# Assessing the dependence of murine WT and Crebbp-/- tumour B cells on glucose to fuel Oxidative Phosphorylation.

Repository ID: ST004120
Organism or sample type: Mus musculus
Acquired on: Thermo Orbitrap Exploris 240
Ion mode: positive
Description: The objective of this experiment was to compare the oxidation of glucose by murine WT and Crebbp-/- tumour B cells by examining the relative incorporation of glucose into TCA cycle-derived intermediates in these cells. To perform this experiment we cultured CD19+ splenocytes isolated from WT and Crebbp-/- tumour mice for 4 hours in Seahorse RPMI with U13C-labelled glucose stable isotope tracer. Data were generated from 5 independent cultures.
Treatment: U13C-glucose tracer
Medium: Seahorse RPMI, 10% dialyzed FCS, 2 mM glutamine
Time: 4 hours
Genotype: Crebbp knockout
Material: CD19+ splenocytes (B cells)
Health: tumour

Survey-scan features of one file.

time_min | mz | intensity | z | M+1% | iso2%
0.05 | 100.076 | 5.5e6 | - | - | -
0.07 | 100.076 | 5.5e6 | - | - | -
0.18 | 171.113 | 3.4e6 | - | - | -
0.18 | 104.071 | 1.7e6 | - | - | -
0.24 | 175.123 | 1.2e6 | - | - | -
0.27 | 100.076 | 5.6e6 | - | - | -
0.27 | 171.113 | 3.4e6 | - | - | -
0.27 | 95.061 | 1.2e6 | - | - | -
0.29 | 104.071 | 1.9e6 | - | - | -
0.30 | 175.123 | 1.2e6 | - | - | -
0.44 | 212.095 | 3.0e7 | - | - | -
0.49 | 175.123 | 1.2e6 | - | - | -
0.49 | 95.061 | 1.2e6 | - | - | -
0.57 | 104.071 | 2.1e6 | - | - | -
0.63 | 171.113 | 3.6e6 | - | - | -
0.71 | 95.061 | 1.2e6 | - | - | -
0.71 | 175.123 | 1.2e6 | - | - | -
0.79 | 104.071 | 2.1e6 | - | - | -
0.82 | 212.095 | 3.2e7 | - | - | -
0.89 | 171.113 | 3.5e6 | - | - | -
0.92 | 175.123 | 1.2e6 | - | - | -
0.95 | 100.076 | 5.3e6 | - | - | -
0.98 | 171.113 | 3.5e6 | - | - | -
0.98 | 95.061 | 1.2e6 | - | - | -
1.04 | 175.123 | 1.2e6 | - | - | -
1.06 | 95.061 | 1.3e6 | - | - | -
1.09 | 104.071 | 2.3e6 | - | - | -
1.09 | 112.087 | 1.7e6 | - | - | -
1.09 | 85.076 | 1.4e6 | - | - | -
1.14 | 104.071 | 2.5e6 | - | - | -
1.15 | 212.095 | 6.3e7 | - | - | -
1.15 | 100.076 | 5.1e6 | - | - | -
1.15 | 171.113 | 4.3e6 | - | - | -
1.17 | 194.085 | 1.6e6 | - | - | -
1.17 | 792.575 | 1.2e6 | 1 | 50 | -
1.18 | 766.560 | 4.0e6 | 1 | 42 | -
1.20 | 836.544 | 8.9e6 | 1 | 53 | 25
1.20 | 788.544 | 3.6e6 | 1 | 51 | 103
1.20 | 812.545 | 2.6e6 | 1 | 48 | -
1.20 | 840.576 | 1.9e6 | 1 | 52 | 16
1.20 | 876.560 | 1.8e6 | 1 | 44 | -
1.20 | 808.513 | 1.5e6 | 1 | 69 | -
1.20 | 762.529 | 1.4e6 | 1 | 43 | 29
1.23 | 638.337 | 1.2e7 | 1 | 41 | 9
1.23 | 748.528 | 8.9e6 | 1 | 48 | -
1.23 | 621.311 | 2.6e6 | 1 | 38 | -
1.23 | 774.544 | 2.3e6 | 1 | 53 | -
1.23 | 637.306 | 2.0e6 | - | - | -
1.23 | 778.576 | 1.7e6 | 1 | 51 | -
1.23 | 794.569 | 1.5e6 | - | - | -
1.24 | 654.332 | 2.0e7 | 1 | 36 | 7
1.24 | 764.523 | 7.0e6 | 1 | 51 | -
1.24 | 740.523 | 3.9e6 | 1 | 53 | -
1.24 | 776.560 | 3.0e6 | 1 | 54 | -
1.24 | 610.185 | 1.5e6 | 1 | 56 | 31
1.26 | 792.554 | 5.0e6 | 1 | 60 | -
1.26 | 84.286 | 4.4e6 | - | - | -
1.26 | 84.397 | 2.1e6 | - | - | -
1.27 | 806.570 | 2.5e7 | 1 | 50 | -
1.27 | 832.586 | 7.9e6 | 1 | 59 | -
1.27 | 792.591 | 7.5e6 | 1 | 50 | -
1.27 | 768.555 | 7.0e6 | 1 | 49 | -
1.27 | 813.612 | 6.1e6 | 1 | 38 | 14
1.27 | 780.555 | 5.5e6 | 1 | 47 | -
1.27 | 750.545 | 4.6e6 | 1 | 51 | -
1.27 | 752.560 | 4.3e6 | 1 | 50 | -
1.27 | 716.523 | 2.3e6 | 1 | 44 | -
1.27 | 780.591 | 2.2e6 | 1 | 47 | -
1.27 | 830.570 | 2.2e6 | 1 | 43 | -
1.27 | 724.528 | 2.1e6 | 1 | 52 | -
1.27 | 804.554 | 1.8e6 | 1 | 40 | -
1.27 | 726.545 | 1.6e6 | - | - | -
1.27 | 546.401 | 1.4e6 | 1 | 23 | -
1.27 | 89.619 | 1.2e6 | - | - | -
1.29 | 794.607 | 1.4e7 | 1 | 58 | -
1.29 | 834.602 | 8.7e6 | 1 | 51 | -
1.29 | 818.607 | 8.2e6 | 1 | 52 | 30
1.29 | 766.540 | 3.7e6 | 1 | 49 | -
1.29 | 391.284 | 3.5e6 | 1 | 25 | -
1.29 | 384.772 | 2.7e6 | 2 | 63 | -
1.29 | 256.850 | 1.9e6 | 3 | 47 | -
1.29 | 531.274 | 1.9e6 | - | - | -
1.29 | 90.067 | 1.4e6 | - | - | -
1.30 | 784.586 | 5.0e7 | 1 | 47 | -
1.30 | 768.590 | 9.6e6 | 1 | 47 | -
1.30 | 836.617 | 4.3e6 | 1 | 60 | -
1.30 | 548.301 | 4.2e6 | 1 | 37 | -
1.30 | 86.952 | 3.3e6 | - | - | -
1.30 | 87.176 | 2.5e6 | - | - | -
1.30 | 838.633 | 2.5e6 | 1 | 56 | 16
1.30 | 81.395 | 2.3e6 | - | - | -
1.30 | 718.540 | 2.3e6 | 1 | 42 | -
1.30 | 742.540 | 1.9e6 | - | - | -
1.30 | 772.586 | 1.8e6 | 1 | 48 | -
1.32 | 758.570 | 9.8e7 | 1 | 45 | -
1.32 | 782.570 | 6.8e7 | 1 | 49 | -
1.32 | 732.554 | 4.7e7 | 1 | 43 | -
1.32 | 808.586 | 3.8e7 | 1 | 54 | -
1.32 | 756.554 | 8.0e6 | 1 | 48 | -
1.32 | 84.510 | 6.0e6 | 1 | 3 | -
1.32 | 84.286 | 4.8e6 | - | - | -
1.32 | 770.607 | 4.7e6 | 1 | 46 | -
1.32 | 100.076 | 3.3e6 | - | - | -
1.32 | 754.576 | 2.5e6 | 1 | 45 | 12
1.32 | 84.397 | 2.2e6 | - | - | -
1.32 | 89.843 | 1.8e6 | - | - | -
1.32 | 704.524 | 1.6e6 | 1 | 47 | -
1.34 | 760.585 | 1.2e8 | 1 | 46 | 12
1.34 | 786.602 | 4.2e7 | 1 | 49 | 13
1.34 | 810.602 | 2.9e7 | 1 | 52 | -
1.34 | 763.596 | 1.5e7 | 1 | 38 | 10
1.34 | 735.573 | 1.0e7 | 1 | 30 | -
1.34 | 744.591 | 8.2e6 | 1 | 52 | -
1.34 | 730.539 | 4.5e6 | 1 | 48 | -
1.34 | 738.584 | 4.4e6 | - | - | -
1.34 | 796.621 | 4.3e6 | 1 | 52 | -
1.34 | 742.637 | 4.0e6 | - | - | -
1.34 | 744.556 | 3.2e6 | 1 | 42 | -
1.34 | 709.549 | 3.0e6 | 1 | 33 | -
1.34 | 87.400 | 2.1e6 | - | - | -
1.34 | 796.585 | 1.7e6 | 1 | 52 | -
1.34 | 774.602 | 1.3e6 | - | - | -
1.35 | 746.607 | 2.8e7 | - | - | -
1.35 | 718.575 | 5.1e6 | 1 | 41 | -
1.35 | 748.613 | 3.6e6 | 1 | 32 | -
1.35 | 84.621 | 2.8e6 | 1 | 8 | -
1.35 | 822.638 | 2.2e6 | 1 | 64 | -
1.35 | 773.626 | 2.1e6 | 1 | 26 | -
1.35 | 82.956 | 1.4e6 | - | - | -
1.35 | 720.555 | 1.4e6 | 1 | 48 | -
1.35 | 720.592 | 1.3e6 | 1 | 53 | -
1.37 | 706.539 | 8.2e6 | 1 | 40 | 14
1.37 | 390.322 | 2.0e6 | 1 | 21 | -
1.38 | 737.580 | 1.0e7 | - | - | -
1.38 | 812.615 | 4.8e6 | - | - | -
1.38 | 202.078 | 3.7e6 | 1 | 20 | -
1.38 | 811.669 | 2.9e6 | 1 | 50 | 11
1.38 | 814.633 | 1.3e6 | 1 | 52 | -
1.40 | 432.238 | 6.3e7 | 1 | 25 | 4
1.40 | 734.571 | 2.4e7 | - | - | -
1.40 | 714.605 | 1.6e7 | 1 | 47 | 10
1.40 | 703.575 | 1.3e7 | 1 | 49 | 12
1.40 | 747.610 | 1.3e7 | - | - | -
1.40 | 772.623 | 4.0e6 | - | - | -
1.40 | 743.640 | 2.1e6 | - | - | -
1.40 | 422.348 | 1.6e6 | 1 | 26 | -
1.40 | 81.619 | 1.2e6 | - | - | -
1.41 | 415.212 | 6.1e7 | 1 | 27 | 4
1.41 | 686.574 | 1.7e7 | 1 | 41 | 11
1.41 | 713.609 | 3.9e6 | - | - | -
1.41 | 171.113 | 3.5e6 | - | - | -
1.41 | 281.138 | 2.4e6 | 1 | 14 | -
1.41 | 243.183 | 1.4e6 | - | - | -
1.43 | 685.578 | 4.2e6 | - | - | -
1.49 | 524.371 | 4.8e7 | 1 | 29 | 5
1.49 | 510.356 | 3.4e6 | 1 | 28 | 5
1.50 | 400.342 | 9.5e6 | 1 | 22 | 4
1.50 | 522.356 | 3.5e6 | 1 | 33 | -
1.50 | 813.685 | 2.9e6 | - | - | -
1.50 | 426.358 | 1.4e6 | 1 | 26 | -
1.52 | 496.340 | 5.3e7 | 1 | 27 | 4
1.53 | 372.311 | 2.1e6 | 1 | 20 | -
1.53 | 388.254 | 1.7e6 | 1 | 22 | -
1.55 | 100.076 | 5.8e6 | - | - | -
1.55 | 344.228 | 2.9e6 | 1 | 15 | -
1.55 | 482.361 | 1.8e6 | 1 | 29 | -
1.55 | 814.688 | 1.6e6 | - | - | -
1.55 | 343.296 | 1.4e6 | - | - | -
1.56 | 300.202 | 4.3e6 | - | - | -
1.56 | 239.139 | 2.5e6 | 1 | 10 | -
1.56 | 185.128 | 1.6e6 | - | - | -
1.56 | 283.175 | 1.5e6 | - | - | -
1.58 | 114.091 | 3.7e6 | 1 | 9 | -
1.58 | 304.212 | 1.2e6 | - | - | -
1.59 | 185.097 | 3.5e6 | 1 | 9 | -
1.63 | 171.113 | 1.4e7 | 1 | 9 | -
1.63 | 190.107 | 1.2e6 | - | - | -
1.64 | 214.091 | 7.1e6 | - | - | -
1.64 | 194.085 | 3.4e6 | - | - | -
1.64 | 194.118 | 3.0e6 | - | - | -
1.64 | 186.124 | 1.4e6 | 1 | 12 | -
1.64 | 220.118 | 1.3e6 | 1 | 9 | -
1.67 | 104.071 | 7.2e6 | 1 | 5 | -
1.70 | 369.352 | 3.8e6 | 1 | 28 | 4
1.72 | 212.095 | 1.5e8 | 1 | 8 | 1
1.73 | 234.077 | 9.1e6 | - | - | -
1.73 | 95.061 | 2.1e6 | 1 | 6 | -
1.75 | 423.183 | 3.2e6 | 1 | 15 | 10
1.75 | 112.087 | 3.0e6 | 1 | 7 | -
1.75 | 212.090 | 1.3e6 | - | - | -
1.76 | 315.159 | 1.2e6 | 1 | 13 | -
1.80 | 100.076 | 5.6e6 | - | - | -
1.80 | 445.165 | 2.7e6 | 1 | 16 | 9
1.86 | 185.128 | 1.4e6 | - | - | -
1.90 | 496.340 | 2.8e6 | - | - | -
1.92 | 185.128 | 1.4e6 | 1 | 11 | -
1.96 | 212.100 | 1.2e6 | - | - | -
2.01 | 100.076 | 5.3e6 | - | - | -
2.20 | 104.071 | 2.1e6 | - | - | -
2.20 | 171.113 | 1.7e6 | - | - | -
2.47 | 122.097 | 3.4e6 | - | - | -
2.49 | 85.076 | 4.5e6 | - | - | -
2.49 | 98.071 | 1.5e6 | - | - | -
2.49 | 103.087 | 1.2e6 | - | - | -
2.50 | 175.123 | 4.3e6 | - | - | -
2.53 | 704.579 | 1.6e6 | 1 | 25 | -
2.57 | 85.076 | 2.7e6 | 1 | 9 | -
2.58 | 703.575 | 3.6e6 | - | - | -
2.58 | 103.087 | 2.0e6 | - | - | -
2.58 | 98.071 | 1.8e6 | - | - | -
2.58 | 101.071 | 1.6e6 | - | - | -
2.60 | 161.107 | 1.4e7 | 1 | 13 | 1
2.60 | 147.092 | 7.8e6 | 1 | 10 | -
2.60 | 100.076 | 6.4e6 | - | - | -
2.60 | 175.123 | 5.3e6 | 1 | 12 | -
2.60 | 122.097 | 4.5e6 | 1 | 8 | -
2.60 | 136.112 | 2.2e6 | 1 | 11 | -
2.60 | 108.081 | 2.1e6 | - | - | -
2.60 | 164.143 | 2.0e6 | 1 | 12 | -
2.60 | 150.128 | 1.9e6 | - | - | -
2.60 | 400.244 | 1.8e6 | - | - | -
2.61 | 524.371 | 4.5e7 | 1 | 29 | 5
2.61 | 400.342 | 5.2e6 | 1 | 22 | -
2.61 | 510.356 | 3.2e6 | 1 | 30 | -
2.61 | 522.356 | 2.7e6 | 1 | 31 | -
2.61 | 302.305 | 2.1e6 | - | - | -
2.61 | 482.324 | 2.0e6 | 1 | 24 | -
2.61 | 151.097 | 1.7e6 | - | - | -
2.63 | 496.340 | 5.1e7 | 1 | 27 | 4
2.63 | 123.055 | 1.3e7 | - | - | -
2.63 | 298.097 | 6.1e6 | 1 | 13 | -
2.63 | 239.139 | 6.1e6 | 1 | 13 | -
2.63 | 171.113 | 3.9e6 | - | - | -
2.63 | 228.123 | 3.6e6 | - | - | -
2.63 | 96.045 | 2.6e6 | - | - | -
2.63 | 303.114 | 2.4e6 | 1 | 30 | -
2.63 | 482.361 | 2.3e6 | 1 | 30 | -
2.63 | 187.108 | 1.7e6 | - | - | -
2.63 | 262.144 | 1.5e6 | - | - | -
2.63 | 174.055 | 1.3e6 | - | - | -
2.63 | 372.311 | 1.3e6 | - | - | -
2.64 | 326.378 | 1.4e7 | 1 | 25 | -
2.64 | 118.086 | 8.7e6 | 1 | 5 | -
2.64 | 304.212 | 2.3e6 | 1 | 14 | -
2.64 | 260.186 | 1.8e6 | - | - | -
2.64 | 203.139 | 1.2e6 | - | - | -
2.67 | 104.071 | 3.1e6 | - | - | -
2.67 | 95.061 | 1.5e6 | - | - | -
2.69 | 332.331 | 1.3e6 | 1 | 26 | -
2.70 | 214.091 | 1.8e6 | 1 | 8 | -
2.84 | 212.095 | 4.0e7 | - | - | -
2.84 | 304.300 | 2.0e6 | 1 | 23 | 3
2.86 | 112.087 | 2.3e6 | - | - | -
2.86 | 85.076 | 1.9e6 | - | - | -
2.86 | 98.071 | 1.6e6 | - | - | -
2.86 | 95.061 | 1.6e6 | - | - | -
2.91 | 100.076 | 4.9e6 | - | - | -
2.94 | 100.076 | 5.0e6 | - | - | -
2.94 | 171.113 | 3.2e6 | - | - | -
2.94 | 104.071 | 2.9e6 | - | - | -
2.94 | 175.123 | 1.2e6 | - | - | -
2.95 | 234.077 | 3.4e6 | - | - | -
2.95 | 112.087 | 2.2e6 | - | - | -
2.95 | 220.118 | 1.9e6 | 1 | 10 | -
2.95 | 95.061 | 1.5e6 | - | - | -
2.98 | 104.071 | 3.0e6 | - | - | -
3.05 | 171.113 | 3.0e6 | - | - | -
3.05 | 175.123 | 1.2e6 | - | - | -
3.08 | 104.071 | 3.0e6 | - | - | -
3.14 | 171.113 | 3.1e6 | - | - | -
3.14 | 276.181 | 1.8e6 | 1 | 14 | -
3.33 | 104.071 | 3.2e6 | - | - | -
3.33 | 171.113 | 3.1e6 | - | - | -
3.39 | 100.076 | 5.6e6 | - | - | -
3.39 | 171.113 | 3.3e6 | - | - | -
3.39 | 218.139 | 1.3e6 | - | - | -
3.39 | 175.123 | 1.3e6 | - | - | -
3.47 | 204.123 | 5.4e6 | - | - | -
3.47 | 218.139 | 3.0e6 | - | - | -
3.48 | 171.113 | 3.6e6 | - | - | -
3.48 | 175.123 | 1.4e6 | - | - | -
3.51 | 218.139 | 3.4e6 | 1 | 17 | 4
3.53 | 166.086 | 1.7e6 | - | - | -
3.53 | 112.087 | 1.4e6 | - | - | -
3.62 | 171.113 | 3.4e6 | - | - | -
3.64 | 212.095 | 4.1e7 | - | - | -
3.64 | 85.076 | 1.3e6 | - | - | -
3.65 | 166.086 | 5.9e6 | 1 | 1 | 1
3.65 | 112.087 | 1.6e6 | - | - | -
3.72 | 100.076 | 5.4e6 | - | - | -
3.73 | 85.076 | 1.3e6 | - | - | -
3.73 | 175.123 | 1.2e6 | - | - | -
3.75 | 171.113 | 3.4e6 | - | - | -
3.76 | 104.071 | 3.1e6 | - | - | -
3.84 | 104.071 | 3.3e6 | - | - | -
3.86 | 100.076 | 5.7e6 | - | - | -
3.87 | 171.113 | 3.5e6 | - | - | -
4.00 | 95.061 | 1.2e6 | - | - | -
4.04 | 239.106 | 7.1e6 | 1 | 9 | 4
4.06 | 450.194 | 2.0e6 | 1 | 14 | 8
4.09 | 100.076 | 5.4e6 | - | - | -
4.12 | 175.123 | 1.3e6 | - | - | -
4.14 | 95.061 | 1.2e6 | - | - | -
4.15 | 104.071 | 3.3e6 | - | - | -
4.15 | 118.086 | 2.4e6 | - | - | -
4.17 | 171.113 | 3.6e6 | - | - | -
4.17 | 112.087 | 1.7e6 | - | - | -
4.18 | 161.107 | 2.5e6 | - | - | -
4.23 | 204.123 | 2.0e7 | - | - | -
4.23 | 100.076 | 5.6e6 | - | - | -
4.23 | 214.091 | 2.0e6 | 1 | 8 | -
4.23 | 86.097 | 1.2e6 | - | - | -
4.27 | 118.086 | 6.0e6 | - | - | -
4.27 | 112.087 | 1.6e6 | - | - | -
4.29 | 212.095 | 4.2e7 | 1 | 0 | 5
4.29 | 98.071 | 1.3e6 | - | - | -
4.31 | 132.102 | 9.8e6 | 1 | 7 | -
4.31 | 100.076 | 5.5e6 | - | - | -
4.32 | 161.107 | 2.5e6 | - | - | -
4.32 | 112.087 | 1.7e6 | - | - | -
4.32 | 86.097 | 1.6e6 | - | - | -
4.32 | 175.123 | 1.3e6 | - | - | -
4.34 | 132.102 | 8.9e6 | 1 | 8 | -
4.35 | 100.076 | 5.6e6 | - | - | -
4.35 | 95.061 | 1.2e6 | - | - | -
4.37 | 118.086 | 1.4e7 | - | - | -
4.41 | 214.091 | 1.9e6 | - | - | -
4.41 | 95.060 | 1.2e6 | - | - | -
4.43 | 100.076 | 5.5e6 | - | - | -
4.49 | 204.123 | 9.6e7 | 1 | 10 | -
4.49 | 104.071 | 3.2e6 | - | - | -
4.49 | 161.107 | 2.5e6 | - | - | -
4.49 | 175.123 | 1.3e6 | - | - | -
4.51 | 85.076 | 2.9e6 | - | - | -
4.51 | 112.087 | 1.8e6 | - | - | -
4.51 | 103.087 | 1.6e6 | - | - | -
4.58 | 118.086 | 4.1e7 | - | - | -
4.58 | 100.076 | 5.7e6 | - | - | -
4.66 | 118.086 | 7.5e7 | 1 | 0 | -
4.68 | 112.087 | 1.8e6 | - | - | -
4.73 | 132.102 | 9.6e6 | 1 | 7 | 1
4.73 | 119.090 | 3.9e6 | 1 | 3 | -
4.73 | 86.097 | 2.0e6 | - | - | -
4.77 | 161.107 | 2.5e6 | - | - | -
4.79 | 100.076 | 5.4e6 | - | - | -
4.82 | 175.123 | 1.3e6 | - | - | -
4.83 | 214.091 | 1.9e6 | - | - | -
4.85 | 171.113 | 3.6e6 | - | - | -
4.90 | 100.076 | 5.3e6 | - | - | -
4.90 | 214.091 | 1.9e6 | - | - | -
4.91 | 171.113 | 3.8e6 | - | - | -
4.91 | 175.123 | 1.2e6 | - | - | -
4.93 | 150.058 | 4.1e6 | 1 | 6 | -
4.94 | 112.087 | 2.0e6 | - | - | -
4.94 | 95.061 | 1.3e6 | - | - | -
5.04 | 248.149 | 8.4e6 | 1 | 12 | 1
5.07 | 95.061 | 1.7e6 | - | - | -
5.13 | 171.113 | 4.7e6 | - | - | -
5.13 | 104.071 | 4.2e6 | - | - | -
5.13 | 204.123 | 3.3e6 | 1 | 10 | -
5.13 | 214.091 | 2.4e6 | - | - | -
5.13 | 112.087 | 2.3e6 | - | - | -
5.15 | 100.076 | 5.3e6 | - | - | -
5.19 | 205.097 | 2.8e6 | 1 | 13 | -
5.21 | 188.071 | 2.1e6 | 1 | 12 | -
5.29 | 171.113 | 4.7e6 | - | - | -
5.37 | 112.087 | 2.1e6 | - | - | -
5.38 | 104.071 | 4.4e6 | - | - | -
5.40 | 100.076 | 5.3e6 | - | - | -
5.46 | 423.183 | 2.6e6 | - | - | -
5.47 | 194.085 | 1.2e6 | - | - | -
5.54 | 100.076 | 5.0e6 | - | - | -
5.54 | 95.061 | 1.6e6 | - | - | -
5.54 | 194.085 | 1.3e6 | - | - | -
5.55 | 171.113 | 4.9e6 | - | - | -
5.57 | 104.071 | 5.0e6 | 1 | 5 | -
5.58 | 126.137 | 5.1e6 | - | - | -
5.61 | 214.091 | 2.5e6 | - | - | -
5.63 | 127.050 | 1.2e6 | - | - | -
5.66 | 80.131 | 3.1e6 | - | - | -
5.68 | 161.107 | 1.7e6 | - | - | -
5.69 | 126.137 | 2.1e7 | - | - | -
5.71 | 194.085 | 2.3e6 | - | - | -
5.74 | 80.131 | 8.1e6 | - | - | -
5.74 | 118.086 | 3.2e6 | 1 | 6 | -
5.77 | 171.113 | 5.7e6 | 1 | 9 | -
5.77 | 214.091 | 4.2e6 | 1 | 8 | -
5.77 | 194.085 | 2.4e6 | 1 | 8 | -
5.77 | 125.130 | 1.4e6 | 1 | 11 | 12
5.79 | 116.071 | 4.0e6 | - | - | -
5.79 | 234.077 | 3.4e6 | - | - | -
5.80 | 126.137 | 5.4e7 | 1 | 6 | 1
5.80 | 80.131 | 1.0e7 | 1 | 4 | -
5.82 | 100.076 | 5.2e6 | - | - | -
5.82 | 85.076 | 1.6e6 | - | - | -
5.82 | 103.087 | 1.5e6 | - | - | -
5.83 | 95.061 | 1.6e6 | - | - | -
5.85 | 112.087 | 2.4e6 | - | - | -
5.88 | 126.137 | 2.5e7 | - | - | -
5.89 | 116.071 | 1.9e7 | - | - | -
